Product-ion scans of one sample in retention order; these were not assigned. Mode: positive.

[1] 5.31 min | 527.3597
153.1264 8
161.1318 10
169.0510 10
187.0586 9
203.0906 9
211.1347 100
231.1403 10
242.1620 14
262.0862 12
268.1787 11
327.1287 9
357.1953 42
358.1967 12
368.2595 13
381.1531 8
381.2682 77
382.2555 8
447.1008 14

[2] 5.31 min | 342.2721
150.9728 14
158.0642 20
159.0723 84
160.0732 23
162.0555 22
163.0633 18
172.0793 100
174.0544 21
175.0624 18
184.0817 15
186.0936 30
198.1023 22
199.0970 23
200.1097 29
240.1475 13
244.1386 30
324.2340 35
325.2382 20

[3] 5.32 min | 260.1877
146.0636 18
146.9972 7
147.0730 16
159.0747 17
172.0812 8
175.0694 100
186.0572 17
187.0687 9
188.0746 20
200.0978 9
202.0926 11
258.1961 8

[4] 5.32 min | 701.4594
101.0627 7
153.1343 7
169.0510 11
203.0180 6
211.1368 28
239.1651 11
315.1159 80
316.1125 11
331.1456 7
333.1203 8
357.1841 7
393.1936 6
409.2975 100
410.2985 12
503.2488 26
531.2785 11
555.3466 20
556.3450 8

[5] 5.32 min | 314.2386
146.0663 62
147.0609 27
159.0751 57
170.1052 40
171.0209 25
172.0804 54
174.0591 31
175.0686 100
184.0731 32
185.0781 31
186.0608 95
188.0717 45
202.0836 35
212.0904 25
216.1103 34
296.3478 26
306.2147 25
312.2301 77

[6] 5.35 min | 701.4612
85.0306 6
167.0277 5
169.0499 5
171.0042 7
211.1317 20
239.1705 12
279.1052 5
315.1121 100
316.1107 21
317.1270 7
333.1157 11
385.2220 5
409.2934 84
410.3023 23
503.2515 22
531.2795 19
555.3550 34
556.3613 6

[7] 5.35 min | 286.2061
146.0636 14
147.0689 33
158.0558 10
173.0860 9
174.0603 11
175.0672 83
176.0735 28
186.0616 100
187.0676 9
188.0743 34
189.0793 12
199.0684 8
200.0679 18
201.0827 8
202.0947 9
215.0901 9
237.1485 9
284.2048 9

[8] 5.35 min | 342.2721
144.0446 40
146.0636 44
158.0587 74
159.0741 100
162.0591 42
172.0783 44
173.0966 45
174.0602 40
175.0657 65
184.0730 38
198.1073 42
200.1012 38
214.1243 40
228.1573 35
230.1142 44
258.1842 43
281.2146 51
339.8864 39

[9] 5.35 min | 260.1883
107.0503 24
142.0700 19
146.0642 67
147.0687 35
148.0734 38
153.0712 24
158.0638 15
160.0816 20
175.0674 100
186.0414 27
187.0600 15
188.0708 90
219.0909 22

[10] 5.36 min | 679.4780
129.0601 12
135.1194 25
153.0598 9
153.1310 76
163.1521 52
164.1539 10
171.0694 11
171.1437 70
181.1630 100
182.1680 19
189.1547 12
199.1726 85
200.1791 12
201.0804 14
217.1845 10
239.0942 21
257.1091 11
275.1190 17

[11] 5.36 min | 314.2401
147.0692 30
148.0423 17
154.0190 10
159.0751 32
170.1052 12
172.0812 15
174.0576 28
175.0656 62
185.0776 17
186.0626 23
188.0804 100
199.0684 19
202.1046 12
214.1283 12
216.1196 17
256.1760 13
270.2185 11
312.1937 29

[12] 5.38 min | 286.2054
146.0677 8
147.0721 11
159.0724 9
171.0708 7
172.0831 9
174.0667 12
175.0663 54
176.0721 14
177.0498 5
183.0797 10
184.0816 5
186.0590 100
187.0652 8
188.0731 29
189.0792 5
228.0880 7
242.1214 5
284.3387 6

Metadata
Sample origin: Pseudomonas aeruginosa
Mass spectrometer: microTOF LC
Run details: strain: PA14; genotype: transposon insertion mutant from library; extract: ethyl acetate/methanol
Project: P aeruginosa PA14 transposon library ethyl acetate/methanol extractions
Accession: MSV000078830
